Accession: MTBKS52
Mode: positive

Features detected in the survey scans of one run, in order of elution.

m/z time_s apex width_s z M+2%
496.494 1028 8.3e1 6 - -
498.492 1028 7.3e1 7 - -
469.929 1028 6.0e1 3 - -
149.934 1028 2.6e1 3 - -
677.659 1029 9.1e1 4 - -
627.560 1029 8.6e1 3 - -
713.653 1029 5.4e1 3 - -
756.733 1029 3.8e1 3 - -
747.541 1029 1.0e2 4 - -
777.568 1030 8.9e1 6 - -
701.423 1030 8.7e1 5 1 -
698.665 1030 7.9e1 7 - -
527.553 1030 4.2e1 4 - -
498.503 1030 6.6e1 7 - -
706.479 1030 4.5e1 5 - -
527.410 1030 2.4e1 5 - -
724.666 1031 6.3e1 7 - -
746.742 1031 6.1e1 2 - -
469.939 1031 5.7e1 6 - -
838.850 1031 5.4e1 4 - -
549.523 1031 9.1e1 6 - -
102.092 1031 2.3e1 3 - -
654.626 1032 9.2e1 5 - -
561.508 1032 8.9e1 6 - -
626.646 1032 8.3e1 4 - -
498.899 1032 7.7e1 4 - -
521.493 1032 6.1e1 4 - -
741.685 1032 4.0e1 8 - -
776.791 1032 3.0e1 5 - -
450.419 1032 2.1e1 5 - -
413.278 1032 1.0e2 4 - -
718.700 1032 9.8e1 6 - -
422.343 1032 9.7e1 6 - -
512.524 1032 8.4e1 5 - -
728.696 1032 6.7e1 4 - -
748.765 1032 5.5e1 5 - -
525.517 1032 5.5e1 4 - -
147.938 1032 2.7e1 6 - -
614.565 1033 1.2e2 6 - -
720.724 1033 8.8e1 6 - -
740.711 1033 5.3e1 3 - -
146.986 1033 4.4e1 4 - -
625.508 1033 3.7e1 8 - -
673.636 1033 1.0e2 4 - -
575.533 1033 9.5e1 4 - -
665.673 1033 8.8e1 6 - -
770.850 1033 7.8e1 5 - -
532.494 1033 6.8e1 5 - -
481.457 1033 2.9e1 6 - -
687.647 1034 9.7e1 10 - -
547.496 1034 7.2e1 5 - -
587.528 1034 7.0e1 14 - -
511.507 1034 6.1e1 9 - -
719.720 1034 5.3e1 2 - -
438.392 1034 3.4e1 4 - -
698.218 1034 3.2e1 3 - -
704.702 1034 1.1e2 7 - -
362.933 1034 1.0e2 15 - -
657.611 1034 9.0e1 11 - -
586.549 1034 8.6e1 5 - -
567.571 1035 1.1e2 9 - -
443.351 1035 1.0e2 4 - -
615.570 1035 9.6e1 10 - -
643.599 1035 9.3e1 5 - -
671.629 1035 8.1e1 13 - -
506.471 1035 6.6e1 3 - -
533.494 1035 6.0e1 3 - -
673.896 1035 3.1e1 7 - -
577.547 1036 1.1e2 8 - -
686.668 1036 1.1e2 3 - -
716.697 1036 9.7e1 7 - -
682.643 1036 8.8e1 4 - -
625.631 1036 8.2e1 4 - -
714.697 1036 7.8e1 4 - -
186.158 1036 3.3e1 4 - -
408.359 1036 2.0e1 4 - -
560.509 1036 1.1e2 4 - -
598.581 1036 1.1e2 6 - -
673.645 1036 1.0e2 5 - -
265.968 1036 9.7e1 5 - -
665.660 1036 8.9e1 4 - -
680.698 1037 1.0e2 4 - -
546.503 1037 9.1e1 16 - -
558.504 1037 6.3e1 5 - -
755.692 1037 3.2e1 3 - -
738.767 1037 3.2e1 3 - -
677.673 1037 1.1e2 3 - -
572.523 1037 8.8e1 15 - -
627.575 1037 8.3e1 4 - -
583.605 1037 7.2e1 4 - -
494.486 1037 6.8e1 4 - -
731.710 1037 6.1e1 2 - -
729.658 1037 4.1e1 5 - -
694.701 1038 9.5e1 5 - -
566.900 1038 8.6e1 13 - -
639.662 1038 8.2e1 3 - -
641.569 1038 6.7e1 3 - -
796.784 1038 2.2e1 4 - -
603.569 1038 1.1e2 14 - -
614.574 1038 1.0e2 5 - -
718.711 1038 9.6e1 4 - -
539.533 1038 9.6e1 10 - -
547.501 1038 7.0e1 3 - -
736.753 1038 6.0e1 8 - -
802.810 1038 4.6e1 6 - -
129.991 1038 4.4e1 13 - -
634.886 1039 8.3e1 15 - -
613.568 1039 8.3e1 3 - -
764.566 1039 6.9e1 6 - -
762.764 1039 4.9e1 4 - -
686.657 1040 1.1e2 5 - -
443.337 1040 9.7e1 6 - -
537.515 1040 8.9e1 13 - -
584.612 1040 7.2e1 7 - -
494.476 1040 6.8e1 6 - -
490.436 1040 5.0e1 6 - -
767.731 1040 3.0e1 6 - -
642.600 1040 1.1e2 5 - -
482.467 1040 7.0e1 10 - -
744.728 1040 6.5e1 3 - -
509.493 1040 5.4e1 7 - -
675.654 1041 1.1e2 7 - -
670.622 1041 9.6e1 6 - -
600.535 1041 7.9e1 4 - -
724.700 1041 7.5e1 5 - -
689.678 1041 7.3e1 5 - -
732.734 1041 6.6e1 5 - -
706.711 1042 1.0e2 7 - -
551.520 1042 8.8e1 10 - -
587.531 1042 8.4e1 7 - -
719.705 1042 7.8e1 5 - -
686.667 1043 1.1e2 5 - -
691.677 1043 9.0e1 3 - -
714.685 1043 8.9e1 7 - -
546.516 1043 8.8e1 4 - -
572.517 1043 8.3e1 4 - -
525.522 1043 8.0e1 13 - -
668.663 1043 7.9e1 7 - -
728.710 1043 7.7e1 5 - -
523.492 1043 6.3e1 4 - -
514.530 1043 5.7e1 5 - -
643.590 1043 1.1e2 8 - -
698.662 1043 8.8e1 4 - -
685.654 1043 6.8e1 7 - -
441.299 1043 2.7e1 3 - -
520.488 1044 9.0e1 9 - -
146.989 1044 4.4e1 4 - -
478.440 1044 3.6e1 4 - -
563.537 1044 9.9e1 4 - -
702.691 1044 9.3e1 4 - -
539.537 1044 8.5e1 5 - -
505.470 1044 3.5e1 4 - -
436.382 1044 2.3e1 5 - -
577.540 1045 1.1e2 5 - -
673.648 1045 1.0e2 4 - -
601.552 1045 1.0e2 4 - -
696.669 1045 7.7e1 5 - -
487.373 1045 7.0e1 8 - -
406.331 1045 5.3e1 7 - -
741.887 1045 4.7e1 6 - -
742.500 1045 4.1e1 6 - -
812.781 1045 3.1e1 7 - -
751.531 1045 2.4e1 5 - -
526.545 1045 1.1e2 7 - -
561.516 1045 8.6e1 24 - -
144.986 1045 7.4e1 4 - -
513.530 1045 3.6e1 7 - -
628.579 1046 1.1e2 3 - -
655.604 1046 8.7e1 6 - -
906.833 1046 4.8e1 4 - -
743.697 1046 4.4e1 6 - -
704.705 1046 1.1e2 7 - -
612.594 1046 1.1e2 5 - -
338.346 1046 9.9e1 2 - -
731.721 1046 6.8e1 4 - -
509.486 1046 6.5e1 5 - -
756.738 1046 5.6e1 6 - -
528.545 1046 5.1e1 6 - -
938.780 1046 4.3e1 8 - -
500.532 1046 3.6e1 9 - -
115.089 1047 9.9e1 42 - -
634.899 1047 7.6e1 4 - -
626.612 1047 1.1e2 3 - -
700.679 1047 1.1e2 17 - -
549.525 1047 9.8e1 12 - -
698.654 1047 9.4e1 4 - -
496.491 1047 8.1e1 6 - -
149.935 1047 3.1e1 10 - -
491.439 1047 2.9e1 5 - -
560.524 1048 1.1e2 12 - -
589.553 1048 1.1e2 14 - -
687.658 1048 9.7e1 8 - -
641.588 1048 8.7e1 4 - -
492.458 1048 5.1e1 8 - -
1042.818 1048 3.7e1 8 - -
870.799 1048 3.5e1 4 - -
362.937 1048 1.1e2 5 - -
510.504 1048 1.1e2 4 - -
718.717 1048 1.0e2 5 - -
520.489 1048 1.0e2 3 - -
570.556 1048 9.2e1 6 - -
539.537 1048 9.1e1 6 - -
736.734 1048 5.0e1 5 - -
571.551 1048 4.5e1 4 - -
508.488 1049 9.9e1 13 - -
480.461 1049 5.8e1 7 - -
605.916 1049 4.1e1 3 - -
570.603 1049 7.0e1 6 - -
517.449 1049 4.3e1 5 - -
475.399 1049 2.3e1 5 - -
103.964 1049 2.0e1 4 - -
732.739 1050 7.4e1 6 - -
555.546 1050 6.8e1 3 - -
537.914 1050 4.4e1 3 - -
675.646 1050 1.1e2 19 - -
706.703 1050 1.1e2 5 - -
700.665 1050 1.1e2 8 - -
575.537 1050 9.8e1 3 - -
699.646 1050 8.7e1 4 - -
627.575 1050 8.6e1 5 - -
730.701 1050 7.6e1 3 - -
496.481 1050 7.0e1 4 - -
719.673 1050 6.5e1 5 - -
521.487 1050 6.4e1 8 - -
686.652 1051 1.1e2 11 - -
614.571 1051 1.1e2 16 - -
551.529 1051 8.3e1 9 - -
694.701 1051 8.2e1 4 - -
710.674 1051 6.3e1 4 - -
685.434 1051 5.3e1 5 - -
749.746 1051 5.0e1 5 - -
102.090 1051 2.5e1 4 - -
603.557 1051 1.2e2 5 - -
692.705 1051 1.2e2 6 - -
670.638 1051 9.7e1 10 - -
671.627 1051 9.3e1 12 - -
537.529 1051 8.1e1 5 - -
535.499 1051 7.3e1 7 - -
507.465 1051 5.4e1 3 - -
129.993 1051 4.7e1 9 - -
493.451 1051 3.9e1 4 - -
407.327 1051 2.1e1 6 - -
659.619 1052 1.1e2 22 - -
558.510 1052 6.9e1 6 - -
665.686 1052 1.1e2 6 - -
663.663 1052 1.1e2 3 - -
684.650 1052 1.1e2 4 - -
629.573 1052 8.7e1 9 - -
701.658 1052 8.4e1 6 - -
705.693 1052 7.8e1 7 - -
523.505 1052 6.9e1 3 - -
401.949 1052 4.5e1 11 - -
519.474 1052 4.3e1 4 - -
147.938 1052 2.7e1 9 - -
642.601 1053 1.0e2 12 - -
600.553 1053 1.0e2 8 - -
553.549 1053 9.2e1 5 - -
673.633 1053 9.1e1 5 - -
512.516 1053 8.5e1 5 - -
506.468 1053 6.2e1 4 - -
469.939 1053 6.1e1 3 - -
468.455 1053 4.5e1 7 - -
304.982 1053 2.2e1 6 - -
685.636 1053 1.0e2 6 - -
537.514 1053 7.6e1 6 - -
494.470 1053 6.7e1 20 - -
504.465 1053 4.7e1 8 - -
466.445 1053 3.8e1 4 - -
486.501 1053 2.5e1 5 - -
639.539 1054 3.5e1 4 - -
718.719 1054 8.3e1 6 - -
532.481 1054 7.7e1 8 - -
505.457 1054 4.2e1 4 - -
530.481 1054 4.1e1 6 - -
755.701 1054 3.2e1 3 - -
406.332 1055 5.1e1 10 - -
739.690 1055 5.1e1 5 - -
754.722 1055 4.5e1 10 - -
541.541 1055 4.5e1 5 - -
530.847 1055 2.3e1 5 - -
729.676 1056 4.8e1 5 - -
537.924 1056 4.6e1 14 - -
714.691 1056 7.8e1 4 1 -
502.435 1056 2.7e1 4 - -
146.986 1057 7.3e1 5 - -
685.435 1057 5.3e1 7 - -
519.469 1057 3.9e1 4 - -
567.563 1058 9.0e1 5 - -
510.509 1058 8.4e1 5 - -
640.662 1058 6.4e1 5 - -
771.833 1058 5.1e1 5 - -
870.810 1058 5.1e1 4 - -
588.552 1058 9.6e1 2 - -
809.864 1058 7.4e1 3 - -
535.503 1058 5.6e1 3 - -
469.933 1059 8.6e1 7 - -
611.629 1059 7.9e1 3 - -
802.799 1059 7.8e1 5 - -
698.648 1059 7.3e1 7 - -
877.855 1059 6.2e1 11 - -
1178.801 1059 1.2e2 8 - -
665.657 1059 9.4e1 5 - -
1246.775 1059 8.5e1 6 - -
1382.747 1059 7.5e1 5 - -
695.683 1059 6.3e1 4 - -
1450.725 1059 5.3e1 5 - -
603.562 1060 9.8e1 4 - -
1246.793 1060 9.7e1 6 - -
656.618 1060 8.2e1 5 - -
563.542 1060 8.2e1 3 - -
633.612 1060 1.0e2 4 - -
526.539 1060 8.6e1 8 - -
1126.803 1060 3.2e1 3 - -
630.591 1061 1.1e2 6 - -
730.725 1061 7.9e1 7 - -
512.521 1061 6.9e1 4 - -
707.676 1061 6.4e1 6 - -
786.821 1061 5.0e1 8 - -
560.526 1061 8.4e1 4 - -
809.879 1061 7.9e1 2 - -
506.472 1061 5.4e1 6 - -
522.512 1062 9.1e1 4 - -
670.624 1062 7.5e1 3 - -
573.516 1062 7.1e1 4 - -
547.507 1062 6.5e1 4 - -
1142.762 1062 3.5e1 8 - -
626.621 1062 9.6e1 5 - -
539.532 1062 8.0e1 3 - -
744.728 1062 5.7e1 7 - -
492.465 1062 4.7e1 7 - -
1081.825 1062 4.2e1 7 - -
643.579 1063 9.6e1 4 - -
657.610 1063 9.4e1 5 - -
687.645 1063 8.5e1 6 - -
790.825 1063 2.3e1 4 - -
534.506 1063 9.2e1 7 - -
685.632 1063 7.6e1 4 - -
129.993 1063 3.2e1 6 - -
591.565 1064 1.2e2 5 - -
617.577 1064 1.1e2 8 - -
524.517 1064 1.0e2 4 - -
682.641 1064 6.8e1 3 - -
726.701 1064 5.6e1 5 - -
505.456 1064 4.4e1 3 - -
1210.753 1064 3.7e1 5 - -
516.463 1064 3.2e1 4 - -
645.610 1064 1.1e2 9 - -
628.583 1064 9.4e1 4 - -
577.560 1064 8.9e1 4 - -
714.696 1064 7.5e1 6 - -
728.710 1064 6.4e1 8 - -
543.472 1064 5.0e1 4 - -
565.540 1065 1.0e2 6 - -
716.695 1065 9.2e1 8 - -
702.666 1065 9.0e1 4 - -
600.552 1065 8.2e1 6 - -
520.486 1065 7.1e1 6 - -
673.898 1065 6.3e1 4 - -
545.486 1065 4.9e1 3 - -
510.501 1065 8.9e1 6 - -
698.660 1065 7.6e1 4 - -
773.783 1065 4.9e1 5 - -
631.591 1066 1.1e2 7 - -
546.505 1066 8.4e1 9 - -
679.699 1066 7.8e1 5 - -
802.782 1066 6.1e1 3 - -
686.659 1066 1.1e2 8 - -
265.965 1066 1.1e2 4 - -
673.650 1066 1.0e2 9 - -
809.849 1066 5.8e1 4 - -
498.508 1066 5.2e1 4 - -
544.492 1066 4.9e1 4 - -
484.494 1066 4.9e1 6 - -
401.940 1066 4.4e1 3 - -
766.727 1066 4.2e1 4 - -
588.553 1067 1.1e2 5 - -
551.539 1067 9.4e1 7 - -
115.090 1067 8.7e1 6 - -
537.196 1069 1.1e2 4 - -
103.508 1069 1.1e2 2 - -
536.192 1070 9.1e1 3 - -
538.207 1070 7.6e1 4 - -
127.973 1071 3.2e1 5 - -
169.983 1072 8.8e1 3 - -
115.965 1072 4.7e1 7 - -
287.893 1072 9.7e1 3 - -
160.971 1072 1.3e1 5 - -
155.988 1073 3.2e1 7 - -
108.966 1073 2.6e1 6 - -
282.912 1073 6.1e1 3 - -
375.822 1073 1.8e1 3 - -
402.797 1073 1.5e1 4 - -
174.957 1074 1.1e2 2 - -
277.872 1074 7.0e1 3 - -
110.521 1075 6.3e1 5 - -
133.928 1075 5.9e1 4 - -
201.982 1075 4.0e1 3 - -
129.958 1075 3.2e1 7 - -
465.272 1075 1.5e1 2 - -
169.987 1075 7.0e1 4 - -
